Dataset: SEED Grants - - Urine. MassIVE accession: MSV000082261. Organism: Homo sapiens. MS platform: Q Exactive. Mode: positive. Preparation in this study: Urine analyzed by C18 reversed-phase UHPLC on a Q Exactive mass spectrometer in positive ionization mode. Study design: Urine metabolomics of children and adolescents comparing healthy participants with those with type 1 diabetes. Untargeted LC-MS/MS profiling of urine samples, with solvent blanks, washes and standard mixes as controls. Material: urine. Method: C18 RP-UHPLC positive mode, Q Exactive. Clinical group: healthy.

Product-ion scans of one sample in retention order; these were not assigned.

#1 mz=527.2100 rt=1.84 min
'114.066' '43'
'120.080' '27'
'123.053' '29'
'151.048' '28'
'165.089' '22'
'169.059' '41'
'197.069' '27'
'228.069' '374'
'229.073' '29'
'246.078' '173'
'248.088' '39'
'265.115' '999'
'266.120' '36'
'285.084' '257'
'302.141' '215'

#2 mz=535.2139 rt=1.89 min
'228.069' '999'
'229.072' '44'
'246.079' '430'
'302.141' '697'
'303.145' '46'

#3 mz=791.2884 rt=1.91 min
'228.069' '999'
'229.072' '23'
'246.079' '381'
'247.082' '21'
'281.100' '36'
'302.142' '827'
'303.145' '51'

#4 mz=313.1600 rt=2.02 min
'57.070' '34'
'114.066' '23'
'148.075' '33'
'180.047' '42'
'194.063' '188'
'222.058' '843'
'223.062' '49'
'239.085' '999'
'240.088' '64'
'257.095' '78'
'295.146' '35'
'313.157' '173'

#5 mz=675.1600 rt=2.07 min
'57.070' '24'
'162.055' '20'
'184.052' '999'
'185.055' '39'
'202.063' '51'
'240.115' '93'
'258.125' '875'
'259.129' '41'
'264.009' '292'
'282.019' '180'
'338.082' '465'
'339.086' '23'

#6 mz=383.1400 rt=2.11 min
'57.070' '38'
'84.081' '25'
'120.081' '25'
'184.052' '999'
'185.056' '35'
'207.098' '22'
'208.170' '21'
'240.115' '63'
'258.125' '355'
'259.129' '22'
'264.009' '268'
'282.019' '180'
'338.082' '268'
'339.086' '23'

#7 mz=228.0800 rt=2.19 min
'84.044' '27'
'130.050' '46'
'131.073' '37'
'139.031' '286'
'157.089' '115'
'165.034' '24'
'166.042' '77'
'167.026' '25'
'175.099' '36'
'192.057' '276'
'210.068' '999'
'210.148' '35'
'211.071' '41'
'228.079' '287'

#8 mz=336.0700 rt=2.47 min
'57.070' '123'
'130.065' '31'
'131.069' '24'
'146.060' '227'
'147.068' '186'
'155.026' '29'
'180.021' '27'
'181.005' '55'
'182.037' '999'
'183.021' '164'
'183.040' '41'
'200.047' '327'
'256.110' '29'
'262.977' '34'
'280.004' '765'
'281.007' '30'
'336.066' '80'

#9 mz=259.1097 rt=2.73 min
'71.073' '40'
'72.081' '51'
'85.028' '36'
'131.073' '68'
'141.028' '106'
'168.039' '98'
'169.024' '36'
'169.046' '133'
'170.050' '24'
'184.034' '29'
'186.049' '49'
'240.096' '999'
'241.099' '278'

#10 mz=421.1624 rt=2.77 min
'57.070' '25'
'153.028' '22'
'168.057' '59'
'169.061' '38'
'170.054' '999'
'171.058' '168'
'188.065' '156'
'189.068' '28'
'212.065' '42'
'328.076' '48'
'364.097' '151'
'365.101' '49'
'421.163' '71'

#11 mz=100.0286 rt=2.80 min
'55.055' '77'
'56.050' '33'
'56.965' '432'
'59.061' '27'
'60.045' '36'
'61.040' '282'
'68.008' '244'
'71.049' '36'
'74.976' '32'
'77.013' '999'
'83.049' '45'
'83.086' '29'
'86.018' '402'
'98.024' '21'

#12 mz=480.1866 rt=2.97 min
'84.081' '24'
'85.028' '22'
'137.060' '65'
'171.044' '22'
'175.075' '37'
'177.054' '22'
'191.107' '20'
'197.081' '64'
'198.084' '36'
'203.070' '999'
'204.074' '49'
'217.042' '391'
'218.045' '99'
'219.038' '80'
'267.123' '28'
'268.126' '46'
'303.086' '45'
'304.091' '24'
'304.154' '508'
'305.158' '37'
'480.186' '60'

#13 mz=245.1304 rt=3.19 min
'57.070' '68'
'153.028' '35'
'170.054' '999'
'171.058' '198'
'188.065' '292'
'189.068' '60'
'245.131' '42'

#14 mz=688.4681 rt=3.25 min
'57.070' '49'
'168.057' '999'
'169.060' '120'
'170.054' '706'
'171.057' '69'
'186.054' '59'
'186.068' '360'
'188.065' '126'
'203.111' '73'
'242.131' '795'
'244.127' '577'
'245.132' '62'
'342.111' '58'
'342.202' '75'
'343.084' '76'
'366.679' '68'
'369.152' '71'
'497.121' '55'
'502.472' '62'
'569.194' '61'

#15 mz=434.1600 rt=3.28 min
'72.045' '58'
'85.029' '30'
'113.023' '21'
'141.018' '24'
'167.050' '33'
'184.052' '999'
'185.056' '43'
'202.063' '103'
'220.082' '91'
'360.084' '23'
'378.095' '103'
'434.158' '41'

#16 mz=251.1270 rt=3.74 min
'79.054' '62'
'81.070' '90'
'85.028' '472'
'91.054' '76'
'93.070' '106'
'95.049' '45'
'95.086' '72'
'105.070' '80'
'107.049' '52'
'107.085' '63'
'117.070' '53'
'121.101' '84'
'129.055' '57'
'131.086' '110'
'133.065' '85'
'145.101' '136'
'149.060' '111'
'149.096' '52'
'159.117' '51'
'169.101' '75'
'173.096' '89'
'187.112' '106'
'191.107' '123'
'205.122' '55'
'215.107' '94'
'233.117' '95'
'233.153' '47'
'251.125' '999'

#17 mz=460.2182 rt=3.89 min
'57.070' '42'
'81.070' '45'
'85.028' '27'
'109.101' '41'
'119.085' '26'
'121.101' '43'
'139.039' '57'
'141.018' '85'
'177.091' '50'
'193.086' '70'
'195.101' '450'
'201.055' '65'
'207.102' '594'
'208.105' '45'
'211.044' '358'
'212.048' '67'
'219.175' '41'
'221.117' '46'
'231.138' '119'
'247.170' '114'
'248.173' '43'
'249.148' '999'
'250.152' '73'
'265.179' '128'
'267.158' '221'
'283.101' '152'
'284.105' '79'
'425.184' '85'

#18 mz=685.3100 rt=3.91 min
'109.045' '203'
'116.049' '34'
'262.102' '132'
'280.113' '21'
'325.171' '999'
'326.174' '81'

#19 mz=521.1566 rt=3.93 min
'85.028' '26'
'109.045' '28'
'168.045' '32'
'201.046' '33'
'212.077' '21'
'236.087' '22'
'244.076' '137'
'246.071' '152'
'264.082' '999'
'265.085' '75'
'292.076' '619'
'293.079' '48'

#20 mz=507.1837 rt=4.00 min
'81.070' '21'
'95.086' '21'
'107.085' '20'
'121.101' '22'
'171.005' '43'
'183.136' '291'
'189.016' '106'
'201.046' '65'
'253.195' '61'
'277.216' '31'
'313.141' '70'
'331.151' '999'
'332.155' '77'
'507.183' '66'

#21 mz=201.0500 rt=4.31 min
'165.070' '321'
'166.078' '999'
'167.081' '56'
'183.080' '72'
'193.076' '25'
'201.046' '928'

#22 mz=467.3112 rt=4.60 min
'61.040' '526'
'95.085' '57'
'143.085' '45'
'145.101' '49'
'157.101' '41'
'183.117' '34'
'185.133' '36'
'197.132' '39'
'199.148' '48'
'209.132' '81'
'211.148' '33'
'225.163' '61'
'227.143' '88'
'235.148' '160'
'245.153' '152'
'253.158' '163'
'271.169' '298'
'285.184' '56'
'297.184' '68'
'311.200' '51'
'317.226' '216'
'335.236' '509'
'336.240' '62'
'353.247' '999'
'354.251' '116'
'371.258' '377'
'372.261' '37'
'389.268' '183'

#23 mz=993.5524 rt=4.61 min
'61.040' '999'
'135.117' '25'
'141.018' '189'
'145.101' '31'
'147.117' '28'
'159.029' '36'
'161.133' '28'
'199.148' '36'
'237.071' '29'
'255.210' '501'
'256.214' '44'
'273.221' '532'
'274.224' '36'
'291.231' '99'
'351.265' '27'
'357.277' '67'
'431.242' '96'

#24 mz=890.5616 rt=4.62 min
'57.910' '22'
'199.148' '23'
'213.163' '33'
'243.138' '145'
'253.158' '59'
'255.210' '170'
'271.168' '164'
'273.220' '189'
'307.240' '157'
'309.205' '31'
'317.226' '115'
'325.249' '31'
'335.236' '287'
'353.247' '999'
'354.250' '106'
'371.257' '459'
'389.268' '662'
'390.271' '51'
'407.280' '719'
'411.402' '36'
'424.308' '36'
'868.373' '28'

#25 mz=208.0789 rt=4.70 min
'84.960' '999'
'102.970' '208'
'107.085' '38'
'120.981' '108'
'125.986' '146'
'143.997' '376'
'149.060' '36'
'162.007' '55'
'191.107' '49'
'193.055' '21'
'208.079' '999'

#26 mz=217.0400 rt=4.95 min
'69.070' '8'
'84.081' '10'
'89.963' '9'
'98.986' '13'
'116.997' '24'
'121.101' '6'
'134.963' '8'
'135.008' '40'
'139.111' '10'
'152.974' '65'
'170.984' '47'
'181.065' '87'
'182.073' '284'
'183.076' '23'
'192.172' '8'
'217.041' '999'

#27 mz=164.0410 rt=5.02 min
'56.965' '64'
'83.060' '32'
'84.960' '146'
'98.986' '25'
'100.024' '71'
'100.076' '73'
'102.970' '29'
'105.033' '244'
'116.967' '22'
'118.035' '54'
'135.008' '102'
'139.029' '70'
'139.982' '79'
'140.030' '89'
'141.025' '999'
'164.041' '389'

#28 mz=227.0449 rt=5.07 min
'84.960' '403'
'98.986' '99'
'100.112' '35'
'101.986' '59'
'102.970' '90'
'114.066' '101'
'116.997' '133'
'119.997' '53'
'120.981' '60'
'135.008' '171'
'144.992' '263'
'161.969' '22'
'162.007' '73'
'163.003' '999'
'181.013' '156'
'186.018' '37'

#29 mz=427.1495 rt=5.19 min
'133.065' '229'
'227.096' '35'
'255.127' '31'
'263.095' '82'
'281.105' '999'
'282.107' '23'
'299.081' '34'
'299.116' '531'
'323.127' '228'
'325.098' '28'
'341.139' '65'
'343.106' '88'
'347.077' '40'
'367.120' '124'
'385.128' '81'

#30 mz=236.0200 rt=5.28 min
'74.931' '95'
'83.022' '93'
'98.987' '342'
'115.978' '21'
'116.997' '452'
'134.024' '23'
'134.963' '114'
'135.008' '411'
'152.974' '733'
'159.019' '346'
'170.944' '156'
'170.984' '553'
'176.034' '30'
'177.029' '999'
'189.164' '24'
'193.999' '25'
'194.996' '190'
'195.040' '101'
'200.044' '20'
'213.006' '79'

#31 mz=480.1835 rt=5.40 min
'134.859' '47'
'142.018' '60'
'160.028' '247'
'193.159' '52'
'342.173' '203'
'360.184' '999'
'422.487' '56'
'438.164' '62'

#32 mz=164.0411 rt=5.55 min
'56.965' '111'
'72.937' '26'
'83.060' '28'
'84.960' '211'
'100.025' '149'
'100.075' '33'
'105.033' '311'
'106.037' '36'
'113.964' '110'
'116.997' '27'
'118.035' '90'
'123.014' '25'
'131.974' '70'
'135.008' '94'
'137.071' '22'
'139.030' '73'
'139.982' '39'
'140.030' '165'
'141.025' '999'
'148.087' '21'
'164.041' '442'

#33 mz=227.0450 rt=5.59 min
'84.960' '456'
'98.986' '117'
'101.986' '78'
'102.970' '128'
'114.066' '47'
'114.956' '39'
'115.964' '23'
'116.997' '150'
'117.980' '55'
'119.997' '58'
'120.981' '51'
'135.008' '167'
'143.996' '34'
'144.992' '290'
'153.018' '26'
'161.969' '58'
'162.007' '57'
'163.003' '999'
'181.013' '156'
'186.018' '52'

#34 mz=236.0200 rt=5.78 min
'74.931' '45'
'83.022' '41'
'98.987' '415'
'99.119' '29'
'116.997' '609'
'123.869' '32'
'134.024' '44'
'134.963' '135'
'135.007' '482'
'152.934' '157'
'152.974' '822'
'153.018' '55'
'159.019' '441'
'170.944' '486'
'170.984' '740'
'171.944' '49'
'172.943' '39'
'172.977' '64'
'175.991' '30'
'177.029' '999'
'194.996' '203'
'195.040' '158'
'200.045' '34'
'213.006' '50'

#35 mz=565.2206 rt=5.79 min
'57.921' '52'
'106.051' '75'
'107.024' '72'
'131.975' '117'
'132.970' '86'
'169.165' '66'
'174.980' '999'
'175.982' '67'
'186.980' '104'
'188.048' '72'
'192.991' '296'
'202.976' '96'
'268.727' '78'
'290.991' '82'
'480.225' '83'

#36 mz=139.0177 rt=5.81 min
'56.965' '999'
'57.935' '24'
'61.040' '206'
'72.937' '88'
'89.963' '36'
'90.948' '38'
'96.008' '68'
'97.991' '50'
'98.984' '46'
'108.015' '40'
'111.968' '42'
'112.967' '41'
'113.964' '423'
'116.002' '33'
'116.972' '157'
'116.997' '31'
'121.039' '46'
'121.076' '27'
'122.060' '38'
'129.979' '28'
'130.976' '23'
'131.974' '261'
'132.969' '93'
'135.007' '51'

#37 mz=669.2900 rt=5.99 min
'83.944' '69'
'172.917' '71'
'245.084' '111'
'254.284' '77'
'457.240' '111'
'475.251' '999'
'476.251' '101'
'493.264' '421'
'494.264' '101'

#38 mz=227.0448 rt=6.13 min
'84.960' '395'
'98.987' '88'
'101.986' '65'
'102.970' '97'
'114.956' '51'
'115.964' '24'
'116.972' '33'
'116.997' '129'
'117.980' '67'
'119.975' '31'
'119.997' '46'
'120.981' '38'
'132.967' '30'
'135.008' '152'
'143.997' '22'
'144.992' '269'
'161.970' '118'
'162.007' '61'
'163.003' '999'
'163.965' '48'
'181.013' '117'
'186.019' '47'

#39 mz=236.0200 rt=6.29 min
'57.070' '45'
'63.983' '21'
'71.917' '24'
'74.931' '51'
'75.974' '20'
'83.022' '105'
'95.094' '27'
'98.987' '415'
'116.997' '456'
'134.963' '103'
'135.008' '487'
'152.933' '104'
'152.974' '832'
'153.018' '35'
'154.932' '28'
'159.019' '392'
'170.944' '434'
'170.984' '636'
'172.943' '98'
'172.977' '45'
'177.030' '999'
'179.107' '28'
'190.988' '32'
'194.996' '179'
'195.040' '101'
'200.046' '36'
'213.006' '115'

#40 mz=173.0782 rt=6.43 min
'70.065' '26'
'72.938' '27'
'85.065' '26'
'86.097' '151'
'90.903' '338'
'97.008' '27'
'97.065' '40'
'99.003' '51'
'100.076' '33'
'108.042' '28'
'109.065' '30'
'113.964' '137'
'122.019' '536'
'127.075' '30'
'131.930' '308'
'131.974' '56'
'132.004' '119'
'132.970' '106'
'137.059' '40'
'148.977' '36'
'149.940' '835'
'150.014' '999'
'150.941' '37'
'150.980' '52'
'155.071' '33'
'156.102' '27'
'167.951' '54'
'173.079' '424'

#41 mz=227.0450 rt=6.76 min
'84.960' '426'
'98.987' '105'
'101.986' '57'
'102.970' '116'
'114.956' '103'
'115.964' '53'
'116.951' '49'
'116.972' '84'
'116.997' '131'
'117.980' '206'
'118.967' '27'
'119.975' '82'
'119.996' '45'
'120.980' '45'
'132.967' '60'
'135.008' '148'
'139.988' '37'
'140.995' '37'
'143.959' '31'
'144.992' '276'
'161.970' '270'
'162.007' '75'
'163.003' '999'
'163.965' '118'
'179.980' '28'
'181.013' '117'
'184.986' '34'
'186.019' '52'

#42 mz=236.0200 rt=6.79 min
'53.064' '24'
'56.965' '27'
'74.931' '57'
'83.022' '125'
'91.964' '39'
'98.987' '327'
'116.997' '429'
'134.963' '60'
'135.008' '468'
'149.961' '36'
'152.921' '28'
'152.935' '117'
'152.974' '821'
'153.018' '29'
'154.932' '33'
'159.019' '414'
'170.945' '456'
'170.984' '661'
'171.944' '36'
'172.943' '200'
'172.977' '223'
'177.029' '999'
'190.989' '55'
'194.995' '222'
'195.039' '95'
'213.006' '60'
'213.941' '33'

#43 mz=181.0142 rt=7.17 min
'56.965' '89'
'57.935' '25'
'95.049' '37'
'97.992' '27'
'98.961' '44'
'98.987' '30'
'105.033' '999'
'106.037' '145'
'111.968' '53'
'112.967' '63'
'116.002' '27'
'116.972' '712'
'116.997' '62'
'124.039' '22'
'129.979' '25'
'130.977' '24'
'135.008' '115'
'135.055' '46'
'139.988' '303'
'148.961' '24'
'158.972' '29'

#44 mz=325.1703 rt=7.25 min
'80.975' '64'
'88.999' '71'
'109.045' '615'
'116.972' '69'
'117.120' '73'
'149.134' '79'
'213.098' '75'
'233.900' '387'
'238.878' '106'
'256.892' '109'
'261.894' '731'
'262.102' '324'
'278.851' '130'
'279.906' '71'
'325.170' '999'

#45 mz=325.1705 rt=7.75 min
'84.866' '29'
'109.045' '298'
'115.964' '45'
'116.972' '257'
'117.141' '32'
'233.900' '539'
'234.072' '37'
'238.879' '201'
'243.884' '74'
'251.911' '70'
'256.888' '36'
'261.894' '999'
'262.102' '156'
'278.851' '178'
'279.905' '141'
'284.911' '44'
'325.170' '465'

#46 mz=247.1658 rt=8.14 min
'84.045' '35'
'91.054' '49'
'109.954' '44'
'120.970' '28'
'124.087' '999'
'134.985' '28'
'135.957' '49'
'136.076' '43'
'138.981' '236'
'152.961' '30'
'163.002' '28'
'182.971' '386'

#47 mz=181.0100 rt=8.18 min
'57.935' '48'
'95.049' '28'
'98.961' '87'
'105.033' '650'
'106.037' '90'
'111.968' '25'
'112.967' '43'
'116.972' '999'
'135.055' '31'
'139.988' '438'
'140.996' '26'
'148.961' '36'

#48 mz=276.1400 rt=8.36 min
'57.888' '53'
'100.112' '999'
'184.053' '116'
'271.874' '106'

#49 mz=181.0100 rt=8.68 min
'57.935' '47'
'98.961' '77'
'105.034' '781'
'106.037' '120'
'111.968' '30'
'112.967' '27'
'116.972' '999'
'124.040' '24'
'135.055' '39'
'138.066' '33'
'138.103' '26'
'139.988' '448'
'140.995' '26'
'148.962' '26'
'164.082' '20'

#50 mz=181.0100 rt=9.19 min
'98.961' '76'
'105.034' '473'
'106.037' '62'
'111.968' '47'
'116.972' '999'
'135.055' '38'
'138.102' '82'
'139.087' '36'
'139.098' '40'
'139.988' '494'
'140.069' '23'
'140.082' '34'
'140.996' '32'
'148.961' '39'
'163.086' '29'
'163.098' '31'
'164.082' '56'

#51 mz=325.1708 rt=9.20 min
'90.977' '84'
'109.045' '550'
'116.972' '153'
'184.890' '125'
'188.857' '63'
'233.900' '664'
'238.878' '138'
'243.885' '126'
'261.895' '999'
'262.102' '163'
'279.904' '101'
'284.910' '88'
'325.172' '678'
